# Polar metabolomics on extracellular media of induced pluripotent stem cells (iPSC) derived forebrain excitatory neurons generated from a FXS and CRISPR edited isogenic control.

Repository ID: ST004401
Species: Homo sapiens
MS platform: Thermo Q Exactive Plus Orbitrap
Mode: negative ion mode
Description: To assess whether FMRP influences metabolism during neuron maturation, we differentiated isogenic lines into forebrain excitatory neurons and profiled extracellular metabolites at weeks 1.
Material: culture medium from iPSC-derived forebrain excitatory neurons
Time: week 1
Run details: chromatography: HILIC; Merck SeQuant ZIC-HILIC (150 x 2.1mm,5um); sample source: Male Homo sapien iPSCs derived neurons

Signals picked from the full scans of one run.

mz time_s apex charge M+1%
179.055 596 1.1e6 1 6
109.040 599 1.4e6 1 7
145.051 599 1.3e6 - -
83.024 599 1.0e6 - -
148.051 599 6.9e5 - -
91.029 599 6.8e5 - -
122.035 599 6.1e5 - -
92.024 599 5.2e5 - -
76.969 599 5.1e5 - -
82.028 599 4.4e5 - -
108.019 599 3.8e5 - -
150.066 599 3.7e5 - -
107.024 599 3.6e5 - -
81.044 599 3.3e5 - -
90.970 599 3.1e5 - -
107.035 601 2.8e6 - -
132.056 601 1.2e6 - -
118.040 601 4.8e5 - -
120.056 601 4.4e5 - -
134.046 601 3.2e5 - -
76.969 605 5.1e5 - -
90.970 607 3.3e5 - -
89.023 608 6.7e5 - -
76.969 610 5.2e5 - -
154.061 611 1.9e6 - -
132.056 612 8.6e5 - -
131.035 612 5.1e5 - -
263.125 614 4.0e5 1 11
281.108 615 7.9e5 - -
132.056 617 1.1e6 - -
136.051 617 4.6e5 - -
92.024 617 4.0e5 - -
131.035 618 7.5e5 - -
130.040 618 4.2e5 - -
90.008 618 3.7e5 - -
147.067 618 3.2e5 - -
90.970 621 3.5e5 - -
80.964 621 3.3e5 - -
109.040 623 8.6e5 - -
131.035 623 6.3e5 1 6
166.053 623 4.5e5 - -
263.097 625 5.9e5 - -
76.969 627 4.8e5 - -
166.053 627 4.6e5 - -
172.957 628 3.1e5 - -
89.023 634 5.8e5 - -
132.056 640 8.6e5 - -
89.023 641 6.3e5 - -
154.061 643 8.8e5 - -
90.970 646 3.3e5 - -
109.040 652 8.9e5 - -
132.056 652 8.3e5 - -
83.024 652 6.3e5 - -
131.035 652 5.5e5 - -
89.023 652 5.4e5 - -
136.051 652 3.7e5 - -
92.024 652 3.4e5 - -
96.959 653 1.5e6 - -
132.056 656 7.6e5 - -
254.991 656 8.8e5 1 6
118.941 658 3.9e5 - -
96.959 662 4.4e7 1 0
194.927 665 1.2e7 1 0
216.909 665 1.3e6 - -
131.035 665 6.0e5 - -
97.958 665 3.6e5 - -
96.959 666 4.3e7 - -
130.086 666 2.9e6 - -
89.023 666 6.8e5 1 5
174.937 669 8.8e5 - -
130.040 669 3.5e5 - -
126.935 669 3.3e5 - -
80.964 669 3.2e5 - -
132.056 679 9.0e5 - -
131.035 679 5.6e5 1 7
76.969 681 4.4e5 - -
90.970 681 3.5e5 - -
166.053 682 4.7e5 - -
130.086 684 2.8e6 - -
132.056 685 4.3e5 - -
90.970 690 3.7e5 - -
76.969 691 4.7e5 - -
132.056 693 7.2e5 - -
122.035 693 3.3e5 - -
89.023 694 5.3e5 - -
109.039 698 6.9e5 - -
76.969 698 4.7e5 - -
130.086 700 3.2e6 1 7
94.979 700 2.0e6 - -
118.050 700 3.7e5 - -
132.056 703 6.8e5 - -
89.023 703 6.2e5 - -
166.053 703 4.9e5 - -
109.039 704 6.9e5 - -
91.029 706 4.0e5 - -
109.040 710 7.8e5 - -
132.056 710 7.2e5 - -
166.053 713 5.1e5 - -
109.040 717 5.8e5 - -
240.871 722 4.4e5 - -
